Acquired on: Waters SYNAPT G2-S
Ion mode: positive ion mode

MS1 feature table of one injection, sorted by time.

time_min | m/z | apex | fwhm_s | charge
2.91 | 813.633 | 1.9e3 | 14 | 1
2.91 | 297.048 | 1.7e3 | 4 | -
2.91 | 544.170 | 1.7e3 | 6 | -
2.91 | 142.035 | 1.6e3 | 10 | -
2.91 | 957.675 | 1.5e3 | 9 | 1
2.91 | 473.133 | 1.4e3 | 6 | -
2.91 | 158.013 | 1.2e3 | 9 | -
2.91 | 124.024 | 1.1e3 | 17 | -
2.91 | 585.285 | 9.9e2 | 40 | -
2.91 | 856.683 | 9.7e2 | 4 | -
2.91 | 629.311 | 9.7e2 | 22 | -
2.91 | 969.645 | 9.0e2 | 6 | -
2.91 | 490.161 | 8.8e2 | 5 | -
2.91 | 1000.687 | 8.1e2 | 8 | -
2.91 | 677.470 | 7.9e2 | 8 | -
2.92 | 414.247 | 9.1e3 | 4 | 1
2.92 | 375.097 | 7.1e3 | 7 | 1
2.92 | 446.134 | 6.9e3 | 7 | 1
2.92 | 307.079 | 6.3e3 | 5 | -
2.92 | 320.074 | 5.8e3 | 7 | -
2.92 | 402.356 | 5.1e3 | 13 | 1
2.92 | 178.086 | 4.7e3 | 5 | -
2.92 | 517.170 | 4.5e3 | 6 | -
2.92 | 160.097 | 3.9e3 | 5 | -
2.92 | 296.065 | 3.7e3 | 6 | -
2.92 | 457.269 | 3.0e3 | 7 | 1
2.92 | 489.165 | 2.9e3 | 3 | -
2.92 | 289.176 | 2.6e3 | 4 | -
2.92 | 429.239 | 2.5e3 | 9 | -
2.92 | 588.207 | 2.1e3 | 5 | -
2.92 | 365.156 | 2.0e3 | 31 | -
2.92 | 360.237 | 2.0e3 | 7 | -
2.92 | 409.181 | 1.9e3 | 49 | -
2.92 | 499.226 | 1.9e3 | 6 | -
2.92 | 943.305 | 1.8e3 | 14 | -
2.92 | 497.234 | 1.5e3 | 44 | -
2.92 | 304.099 | 1.5e3 | 9 | -
2.92 | 669.619 | 1.3e3 | 15 | -
2.92 | 869.440 | 1.2e3 | 29 | -
2.92 | 416.371 | 1.0e3 | 9 | -
2.92 | 781.389 | 1.0e3 | 12 | -
2.92 | 489.316 | 9.9e2 | 13 | -
2.92 | 673.337 | 9.2e2 | 12 | -
2.92 | 957.493 | 9.2e2 | 23 | -
2.92 | 327.380 | 8.3e2 | 29 | -
2.92 | 311.294 | 8.2e2 | 17 | -
2.92 | 986.710 | 8.1e2 | 7 | -
2.92 | 699.404 | 7.4e2 | 16 | -
2.94 | 332.206 | 7.7e3 | 5 | -
2.94 | 370.221 | 7.5e3 | 5 | 1
2.94 | 758.216 | 6.0e3 | 65 | -
2.94 | 430.387 | 5.3e3 | 14 | -
2.94 | 428.372 | 4.5e3 | 13 | 1
2.94 | 832.238 | 3.7e3 | 9 | 1
2.94 | 160.108 | 3.5e3 | 4 | -
2.94 | 227.102 | 2.8e3 | 7 | -
2.94 | 505.291 | 2.8e3 | 4 | -
2.94 | 159.113 | 2.6e3 | 4 | -
2.94 | 176.128 | 2.5e3 | 6 | -
2.94 | 137.071 | 2.5e3 | 6 | -
2.94 | 368.206 | 2.5e3 | 6 | -
2.94 | 333.069 | 2.5e3 | 7 | -
2.94 | 170.081 | 2.4e3 | 4 | -
2.94 | 1013.666 | 2.4e3 | 11 | 1
2.94 | 666.599 | 2.2e3 | 14 | -
2.94 | 283.141 | 2.1e3 | 6 | -
2.94 | 330.116 | 1.9e3 | 6 | -
2.94 | 303.115 | 1.7e3 | 12 | -
2.94 | 712.205 | 1.6e3 | 5 | -
2.94 | 255.095 | 1.6e3 | 7 | -
2.94 | 359.122 | 1.5e3 | 11 | -
2.94 | 350.083 | 1.2e3 | 4 | -
2.94 | 157.061 | 1.2e3 | 4 | -
2.94 | 541.259 | 1.2e3 | 41 | -
2.94 | 186.149 | 1.1e3 | 11 | -
2.94 | 441.296 | 1.1e3 | 11 | -
2.94 | 121.040 | 8.7e2 | 4 | -
2.94 | 881.588 | 8.4e2 | 6 | -
2.94 | 762.215 | 8.4e2 | 9 | -
2.94 | 346.346 | 8.2e2 | 6 | -
2.94 | 165.065 | 7.9e2 | 7 | -
2.94 | 611.354 | 6.9e2 | 12 | -
2.94 | 655.378 | 6.0e2 | 6 | -
2.96 | 377.107 | 9.2e3 | 3 | -
2.96 | 399.186 | 8.3e3 | 3 | 1
2.96 | 363.165 | 8.3e3 | 4 | 1
2.96 | 275.160 | 8.2e3 | 6 | -
2.96 | 439.178 | 7.0e3 | 3 | -
2.96 | 381.175 | 6.5e3 | 3 | -
2.96 | 155.082 | 5.7e3 | 4 | -
2.96 | 381.078 | 5.6e3 | 8 | 1
2.96 | 281.099 | 5.5e3 | 4 | -
2.96 | 333.155 | 5.2e3 | 3 | -
2.96 | 143.082 | 4.5e3 | 4 | -
2.96 | 282.144 | 3.2e3 | 5 | -
2.96 | 503.278 | 2.9e3 | 6 | -
2.96 | 451.095 | 2.8e3 | 3 | -
2.96 | 388.232 | 2.7e3 | 5 | -
2.96 | 192.123 | 2.7e3 | 4 | -
2.96 | 392.095 | 2.7e3 | 6 | -
2.96 | 295.128 | 2.6e3 | 3 | -
2.96 | 460.209 | 2.5e3 | 4 | -
2.96 | 227.139 | 2.3e3 | 5 | -
2.96 | 194.117 | 2.2e3 | 8 | -
2.96 | 178.107 | 2.2e3 | 4 | -
2.96 | 453.208 | 1.8e3 | 39 | -
2.96 | 255.144 | 1.7e3 | 6 | -
2.96 | 696.646 | 1.5e3 | 11 | -
2.96 | 355.186 | 1.5e3 | 5 | -
2.96 | 692.616 | 1.4e3 | 10 | -
2.96 | 414.141 | 1.4e3 | 8 | -
2.96 | 439.121 | 1.4e3 | 6 | -
2.96 | 999.687 | 1.3e3 | 31 | -
2.96 | 118.086 | 1.3e3 | 5 | -
2.96 | 395.083 | 1.3e3 | 6 | -
2.96 | 402.407 | 1.2e3 | 41 | -
2.96 | 504.206 | 1.2e3 | 9 | -
2.96 | 379.109 | 1.2e3 | 8 | -
2.96 | 343.296 | 1.0e3 | 6 | -
2.96 | 403.136 | 8.4e2 | 6 | -
2.96 | 1145.748 | 8.1e2 | 19 | -
2.97 | 768.243 | 4.5e3 | 5 | 1
2.97 | 796.240 | 2.9e3 | 4 | -
2.97 | 525.135 | 2.8e3 | 4 | -
2.97 | 431.219 | 2.5e3 | 6 | -
2.97 | 197.081 | 2.4e3 | 9 | -
2.97 | 298.096 | 2.4e3 | 4 | -
2.97 | 211.105 | 2.1e3 | 7 | -
2.97 | 285.048 | 2.0e3 | 4 | -
2.97 | 262.128 | 1.8e3 | 4 | -
2.97 | 397.164 | 1.7e3 | 4 | -
2.97 | 292.044 | 1.7e3 | 12 | -
2.97 | 180.102 | 1.5e3 | 6 | -
2.97 | 225.122 | 1.4e3 | 9 | -
2.97 | 906.256 | 1.4e3 | 22 | 1
2.97 | 695.634 | 1.1e3 | 15 | -
2.97 | 355.066 | 1.1e3 | 12 | -
2.97 | 332.307 | 1.0e3 | 25 | -
2.97 | 374.326 | 8.3e2 | 5 | -
2.97 | 213.123 | 7.5e2 | 11 | -
2.99 | 186.113 | 5.4e3 | 9 | -
2.99 | 185.129 | 5.3e3 | 8 | 1
2.99 | 126.092 | 4.5e3 | 7 | -
2.99 | 236.078 | 2.8e3 | 8 | -
2.99 | 238.093 | 2.4e3 | 4 | -
2.99 | 499.119 | 2.2e3 | 6 | -
2.99 | 167.071 | 1.7e3 | 3 | -
2.99 | 425.140 | 1.2e3 | 7 | -
2.99 | 483.146 | 1.1e3 | 9 | -
3.01 | 479.130 | 6.2e3 | 3 | -
3.01 | 200.068 | 3.7e3 | 4 | -
3.01 | 463.155 | 3.5e3 | 8 | -
3.01 | 299.174 | 3.1e3 | 5 | -
3.01 | 162.411 | 3.0e3 | 6 | -
3.01 | 162.396 | 2.7e3 | 5 | -
3.01 | 162.430 | 1.9e3 | 5 | -
3.01 | 162.200 | 1.7e3 | 5 | -
3.01 | 151.075 | 1.5e3 | 8 | -
3.01 | 125.108 | 1.5e3 | 7 | -
3.01 | 152.071 | 1.1e3 | 8 | -
3.01 | 447.159 | 9.9e2 | 7 | -
3.01 | 737.361 | 9.4e2 | 13 | -
3.01 | 1045.547 | 7.6e2 | 6 | -
3.03 | 102.091 | 6.4e3 | 7 | -
3.03 | 353.068 | 5.8e3 | 9 | 1
3.03 | 288.028 | 5.0e3 | 4 | -
3.03 | 189.124 | 3.4e3 | 7 | -
3.03 | 184.095 | 3.2e3 | 4 | -
3.03 | 412.240 | 3.1e3 | 7 | -
3.03 | 162.459 | 2.5e3 | 6 | -
3.03 | 162.373 | 1.9e3 | 6 | -
3.03 | 481.166 | 1.7e3 | 11 | -
3.03 | 162.487 | 1.1e3 | 5 | -
3.03 | 177.055 | 9.3e2 | 6 | -
3.04 | 254.088 | 5.1e3 | 8 | -
3.04 | 192.074 | 4.6e3 | 8 | -
3.04 | 407.220 | 4.0e3 | 9 | -
3.04 | 402.259 | 2.1e3 | 5 | -
3.04 | 343.063 | 2.0e3 | 5 | -
3.04 | 219.134 | 1.7e3 | 6 | -
3.04 | 295.101 | 1.7e3 | 5 | -
3.04 | 125.071 | 1.3e3 | 6 | -
3.04 | 330.138 | 1.2e3 | 7 | -
3.04 | 210.124 | 1.0e3 | 6 | -
3.04 | 969.649 | 6.9e2 | 6 | -
3.07 | 132.077 | 5.7e3 | 6 | -
3.07 | 349.089 | 4.7e3 | 5 | -
3.07 | 358.222 | 4.3e3 | 12 | -
3.07 | 525.191 | 2.2e3 | 8 | -
3.07 | 283.093 | 1.3e3 | 9 | -
3.09 | 342.189 | 8.1e3 | 8 | -
3.09 | 229.562 | 6.8e3 | 7 | -
3.09 | 172.133 | 5.1e3 | 6 | -
3.09 | 247.139 | 4.8e3 | 5 | -
3.09 | 141.066 | 4.4e3 | 6 | -
3.09 | 123.055 | 1.8e3 | 5 | -
3.09 | 451.246 | 1.5e3 | 6 | -
3.09 | 181.086 | 1.4e3 | 8 | -
3.09 | 414.298 | 7.5e2 | 10 | -
3.11 | 389.130 | 5.7e3 | 4 | -
3.11 | 306.154 | 5.3e3 | 4 | -
3.11 | 214.143 | 4.8e3 | 6 | -
3.11 | 281.112 | 3.8e3 | 7 | -
3.11 | 399.067 | 3.4e3 | 9 | -
3.11 | 378.141 | 2.9e3 | 8 | -
3.11 | 469.299 | 2.8e3 | 6 | -
3.11 | 229.503 | 2.4e3 | 5 | -
3.11 | 420.162 | 1.9e3 | 5 | -
3.11 | 229.495 | 1.7e3 | 9 | -
3.11 | 169.097 | 1.2e3 | 8 | -
3.11 | 263.072 | 1.2e3 | 7 | -
3.11 | 303.094 | 1.1e3 | 8 | -
3.11 | 379.139 | 7.9e2 | 6 | -
3.12 | 319.065 | 8.5e3 | 4 | -
3.12 | 341.046 | 7.0e3 | 4 | 1
3.12 | 146.093 | 5.9e3 | 5 | -
3.12 | 394.976 | 4.5e3 | 7 | -
3.12 | 229.552 | 3.9e3 | 10 | -
3.12 | 379.002 | 3.4e3 | 3 | -
3.12 | 229.445 | 2.4e3 | 6 | -
3.12 | 229.429 | 2.3e3 | 5 | -
3.12 | 316.223 | 2.1e3 | 7 | -
3.12 | 229.649 | 2.0e3 | 7 | -
3.12 | 284.159 | 2.0e3 | 5 | -
3.12 | 120.066 | 2.0e3 | 8 | -
3.12 | 229.656 | 2.0e3 | 5 | -
3.12 | 229.464 | 1.6e3 | 6 | -
3.12 | 416.210 | 1.5e3 | 8 | -
3.12 | 244.129 | 1.4e3 | 6 | -
3.12 | 209.117 | 1.1e3 | 12 | -
3.12 | 656.523 | 8.4e2 | 4 | -
3.12 | 265.105 | 7.4e2 | 13 | -
3.14 | 821.235 | 7.7e3 | 5 | 1
3.14 | 491.282 | 6.6e3 | 4 | -
3.14 | 208.097 | 3.5e3 | 6 | -
3.14 | 390.248 | 3.3e3 | 3 | -
3.14 | 393.114 | 3.3e3 | 4 | -
3.14 | 366.138 | 2.8e3 | 9 | -
3.14 | 229.532 | 2.6e3 | 6 | -
3.14 | 454.179 | 2.1e3 | 4 | -
3.14 | 229.476 | 2.0e3 | 3 | -
3.14 | 201.123 | 2.0e3 | 8 | -
3.14 | 432.278 | 9.1e2 | 14 | -
3.16 | 388.231 | 5.2e3 | 9 | -
3.16 | 261.144 | 4.6e3 | 14 | -
3.16 | 176.103 | 4.6e3 | 5 | -
3.16 | 400.092 | 4.6e3 | 5 | -
3.16 | 284.100 | 4.4e3 | 5 | -
3.16 | 246.144 | 2.7e3 | 5 | -
3.16 | 191.106 | 1.5e3 | 9 | -
3.16 | 536.162 | 1.2e3 | 94 | -
3.16 | 355.262 | 1.0e3 | 5 | -
3.16 | 762.213 | 8.7e2 | 16 | -
3.17 | 314.084 | 8.6e3 | 8 | 1
3.17 | 166.086 | 7.9e3 | 5 | -
3.17 | 406.130 | 7.7e3 | 9 | 1
3.17 | 386.215 | 7.4e3 | 7 | 1
3.17 | 231.144 | 7.4e3 | 5 | -
3.17 | 127.050 | 6.5e3 | 4 | -
3.17 | 171.113 | 6.4e3 | 5 | -
3.17 | 247.165 | 4.9e3 | 6 | -
3.17 | 303.117 | 4.8e3 | 5 | -
3.17 | 261.155 | 3.9e3 | 4 | -
3.17 | 230.114 | 3.5e3 | 6 | -
3.17 | 160.108 | 3.3e3 | 4 | -
3.17 | 327.120 | 3.3e3 | 7 | -
3.17 | 286.129 | 3.0e3 | 4 | -
3.17 | 352.039 | 2.7e3 | 7 | -
3.17 | 368.014 | 2.6e3 | 6 | -
3.17 | 404.094 | 1.9e3 | 6 | -
3.17 | 341.074 | 1.8e3 | 4 | -
3.17 | 419.128 | 1.7e3 | 7 | -
3.17 | 321.058 | 1.6e3 | 4 | -
3.17 | 682.385 | 1.5e3 | 4 | -
3.17 | 338.133 | 1.4e3 | 4 | -
3.17 | 311.146 | 1.4e3 | 6 | -
3.17 | 397.109 | 1.2e3 | 5 | -
3.17 | 721.487 | 1.0e3 | 10 | -
3.17 | 361.138 | 1.0e3 | 18 | -
3.17 | 738.234 | 9.9e2 | 6 | -
3.17 | 251.099 | 8.7e2 | 6 | -
3.17 | 235.108 | 8.5e2 | 10 | -
3.17 | 556.439 | 8.1e2 | 5 | -
3.17 | 1057.695 | 7.9e2 | 5 | -
3.17 | 399.249 | 7.7e2 | 5 | -
3.17 | 288.252 | 7.3e2 | 13 | -
3.17 | 638.570 | 6.0e2 | 6 | -
3.19 | 176.128 | 6.3e3 | 6 | 1
3.19 | 206.102 | 3.9e3 | 5 | -
3.19 | 415.098 | 3.4e3 | 6 | -
3.19 | 241.105 | 2.9e3 | 10 | -
3.19 | 264.053 | 2.8e3 | 9 | -
3.19 | 413.083 | 2.7e3 | 6 | -
3.19 | 319.089 | 2.7e3 | 9 | -
3.19 | 328.174 | 2.3e3 | 7 | -
3.19 | 380.153 | 1.9e3 | 7 | -
3.19 | 239.089 | 1.8e3 | 12 | -
3.19 | 121.028 | 1.8e3 | 8 | -
3.19 | 277.104 | 1.8e3 | 44 | -
3.19 | 171.077 | 1.4e3 | 5 | -
3.19 | 403.099 | 1.3e3 | 4 | -
3.19 | 163.075 | 1.3e3 | 11 | -
3.19 | 623.280 | 1.1e3 | 5 | -
3.19 | 695.182 | 9.5e2 | 19 | -
3.19 | 135.081 | 9.2e2 | 10 | -
3.19 | 399.210 | 8.6e2 | 4 | -
3.19 | 332.991 | 6.7e2 | 4 | -
3.21 | 126.103 | 5.5e3 | 5 | -
3.21 | 130.050 | 5.4e3 | 5 | -
3.21 | 109.076 | 4.2e3 | 6 | -
3.21 | 256.081 | 3.2e3 | 10 | -
3.21 | 326.123 | 2.8e3 | 6 | -
3.21 | 270.064 | 2.4e3 | 10 | -
3.21 | 310.113 | 2.1e3 | 7 | -
3.21 | 238.071 | 2.1e3 | 11 | -
3.21 | 376.231 | 1.8e3 | 6 | -
3.21 | 174.076 | 1.8e3 | 7 | -
3.21 | 544.236 | 1.8e3 | 6 | -
3.21 | 153.066 | 1.7e3 | 5 | -
3.21 | 281.098 | 1.7e3 | 8 | -
3.21 | 401.097 | 1.7e3 | 6 | -
3.21 | 318.167 | 1.4e3 | 5 | -
3.21 | 355.186 | 1.2e3 | 5 | -
3.21 | 226.106 | 1.2e3 | 5 | -
3.21 | 135.056 | 9.7e2 | 4 | -
3.21 | 332.356 | 8.9e2 | 22 | -
3.23 | 198.076 | 2.8e3 | 7 | -
3.23 | 187.108 | 2.2e3 | 6 | -
3.23 | 1189.776 | 8.7e2 | 14 | -
3.23 | 372.201 | 7.5e2 | 4 | -
3.24 | 302.086 | 8.6e3 | 7 | -
3.24 | 483.108 | 7.7e3 | 7 | 1
3.24 | 328.138 | 5.9e3 | 7 | -
3.24 | 410.047 | 5.3e3 | 6 | -
3.24 | 126.055 | 4.0e3 | 8 | -
3.24 | 385.127 | 3.5e3 | 5 | -
3.24 | 361.231 | 2.8e3 | 5 | -
3.24 | 178.058 | 2.8e3 | 6 | -
3.24 | 369.061 | 2.2e3 | 4 | -
3.24 | 228.074 | 2.2e3 | 5 | -
3.24 | 393.168 | 1.8e3 | 5 | -
3.24 | 405.201 | 1.6e3 | 7 | -
3.24 | 383.095 | 1.4e3 | 4 | -
3.24 | 467.136 | 1.4e3 | 4 | -
3.24 | 367.119 | 1.0e3 | 6 | -
3.26 | 267.133 | 7.3e3 | 6 | -
3.26 | 386.024 | 6.0e3 | 7 | -
3.26 | 175.082 | 5.7e3 | 4 | -
3.26 | 848.245 | 4.9e3 | 5 | 1
3.26 | 367.064 | 4.9e3 | 5 | -
3.26 | 370.050 | 4.8e3 | 7 | -
3.26 | 285.047 | 4.6e3 | 10 | -
3.26 | 322.131 | 3.2e3 | 6 | -
3.26 | 175.144 | 3.1e3 | 6 | -
3.26 | 213.027 | 2.8e3 | 9 | -
3.26 | 554.188 | 2.6e3 | 5 | -
3.26 | 304.150 | 2.5e3 | 5 | -
3.26 | 173.093 | 2.4e3 | 7 | -
3.26 | 373.065 | 2.4e3 | 5 | -
3.26 | 276.125 | 2.4e3 | 5 | -
3.26 | 167.034 | 2.2e3 | 9 | -
3.26 | 197.044 | 2.2e3 | 8 | -
3.26 | 434.273 | 2.1e3 | 3 | -
3.26 | 214.071 | 2.1e3 | 6 | -
3.26 | 358.185 | 2.0e3 | 6 | -
3.26 | 232.081 | 1.9e3 | 7 | -
3.26 | 199.144 | 1.7e3 | 4 | -
3.26 | 130.086 | 1.6e3 | 9 | -
3.26 | 225.112 | 1.5e3 | 4 | -
3.26 | 171.149 | 1.1e3 | 4 | -
3.26 | 160.096 | 1.1e3 | 10 | -
3.26 | 353.083 | 9.6e2 | 10 | -
3.28 | 219.047 | 8.3e3 | 7 | -
3.28 | 284.079 | 8.1e3 | 7 | 1
3.28 | 196.096 | 6.8e3 | 6 | -
3.28 | 272.976 | 6.7e3 | 7 | -
3.28 | 104.107 | 6.2e3 | 8 | -
3.28 | 132.077 | 6.0e3 | 8 | -
3.28 | 257.003 | 5.6e3 | 7 | -
3.28 | 332.144 | 5.1e3 | 8 | 1
3.28 | 283.128 | 2.6e3 | 9 | -
3.28 | 409.098 | 2.0e3 | 7 | -
3.28 | 306.060 | 2.0e3 | 6 | -
3.28 | 172.097 | 2.0e3 | 10 | -
3.28 | 241.029 | 1.9e3 | 7 | -
3.28 | 179.034 | 1.7e3 | 8 | -
3.28 | 209.092 | 1.6e3 | 5 | -
3.28 | 322.147 | 1.6e3 | 4 | -
3.28 | 400.253 | 1.5e3 | 6 | -
3.28 | 211.107 | 1.5e3 | 7 | -
3.28 | 271.151 | 1.4e3 | 4 | -
3.28 | 206.011 | 1.4e3 | 5 | -
3.28 | 374.216 | 1.4e3 | 8 | -
3.28 | 249.054 | 1.4e3 | 6 | -
3.28 | 210.112 | 1.3e3 | 8 | -
3.28 | 129.102 | 1.3e3 | 4 | -
3.28 | 275.159 | 1.3e3 | 5 | -
3.28 | 250.092 | 1.2e3 | 6 | -
3.28 | 248.058 | 1.2e3 | 7 | -
3.28 | 215.055 | 1.2e3 | 7 | -
